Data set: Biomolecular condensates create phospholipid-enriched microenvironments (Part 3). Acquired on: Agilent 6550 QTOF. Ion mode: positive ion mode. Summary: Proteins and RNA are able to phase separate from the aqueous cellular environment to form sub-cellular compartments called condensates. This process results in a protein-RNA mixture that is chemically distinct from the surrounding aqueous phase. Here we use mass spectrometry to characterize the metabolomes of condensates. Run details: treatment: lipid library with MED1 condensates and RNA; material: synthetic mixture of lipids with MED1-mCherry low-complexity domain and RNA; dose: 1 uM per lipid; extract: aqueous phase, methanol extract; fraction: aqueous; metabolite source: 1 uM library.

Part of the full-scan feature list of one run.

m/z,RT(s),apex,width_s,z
454.390,8,2.9e3,27,-
472.433,8,1.1e3,9,-
472.364,9,1.1e3,18,-
410.368,10,1.1e3,9,-
239.237,11,2.1e3,11,-
329.248,11,2.0e3,14,-
290.196,11,1.8e3,24,-
176.093,11,1.8e3,18,-
327.224,11,1.8e3,23,-
386.358,11,1.7e3,8,-
429.375,11,1.5e3,6,-
218.174,11,1.4e3,5,-
342.230,11,1.3e3,9,-
190.144,11,1.2e3,18,-
116.107,12,1.3e3,9,-
511.488,12,1.2e3,6,-
402.285,12,1.1e3,8,-
259.204,13,1.6e3,9,-
483.419,13,1.1e3,8,-
145.086,13,1.1e3,8,-
441.367,14,1.9e3,8,-
234.184,14,1.9e3,13,-
359.297,14,1.7e3,25,-
444.402,14,1.6e3,12,-
250.181,14,1.3e3,14,-
292.228,14,1.3e3,8,-
142.093,14,1.3e3,8,-
232.191,14,1.2e3,7,-
276.218,14,1.2e3,8,-
141.127,15,1.6e3,20,-
483.458,17,1.4e3,21,-
538.552,17,1.3e3,18,-
177.127,18,1.5e3,6,-
413.340,19,1.8e3,23,-
313.211,19,1.5e3,18,-
170.121,19,1.4e3,17,-
309.205,19,1.1e3,10,-
173.082,19,1.1e3,12,-
430.387,19,1.1e3,22,-
312.219,20,1.7e3,17,-
343.269,20,1.6e3,8,-
107.085,20,1.6e3,17,-
439.415,20,1.6e3,21,-
223.133,20,1.4e3,13,-
371.369,20,1.3e3,8,-
313.208,20,1.2e3,8,-
163.148,20,1.1e3,11,-
511.446,20,1.1e3,12,-
466.428,20,1.0e3,9,-
342.234,20,9.2e2,7,-
239.127,21,1.1e3,4,-
470.453,21,1.1e3,6,-
436.342,22,1.7e3,18,-
125.060,22,1.5e3,5,-
225.221,22,1.5e3,21,-
495.444,22,1.4e3,14,-
511.488,22,1.2e3,10,-
479.481,22,1.2e3,15,-
467.417,23,2.1e3,9,-
552.568,23,1.4e3,9,-
216.126,23,1.1e3,12,-
235.170,24,1.8e3,17,-
169.159,25,1.8e3,10,-
303.235,25,1.4e3,10,-
232.189,25,1.2e3,7,-
195.101,25,1.2e3,7,-
282.249,25,1.1e3,11,-
385.311,26,1.8e3,6,-
427.357,26,1.7e3,8,-
238.145,26,1.4e3,16,-
407.387,26,1.4e3,14,-
345.282,26,1.3e3,8,-
212.131,26,1.1e3,10,-
154.088,26,9.7e2,9,-
594.579,26,9.6e2,8,-
449.435,26,9.2e2,10,-
273.225,27,1.7e3,8,-
318.263,27,1.6e3,25,-
97.101,27,1.5e3,15,-
407.351,27,1.5e3,13,-
307.226,27,1.4e3,15,-
396.389,27,1.4e3,12,-
386.360,28,2.3e3,11,-
202.108,28,1.4e3,7,-
526.442,28,1.4e3,23,-
481.461,28,1.3e3,21,-
260.152,28,1.2e3,6,-
331.266,28,1.1e3,5,-
263.201,29,1.3e3,6,-
486.414,29,1.2e3,7,-
430.318,30,1.1e3,6,-
200.133,30,1.1e3,9,-
206.153,30,1.1e3,13,-
177.128,30,9.3e2,9,-
218.175,31,1.3e3,15,-
360.238,31,9.2e2,5,-
171.138,36,3.5e4,12,-
209.189,36,3.4e4,43,-
203.106,36,3.1e4,42,-
199.169,36,3.0e4,44,-
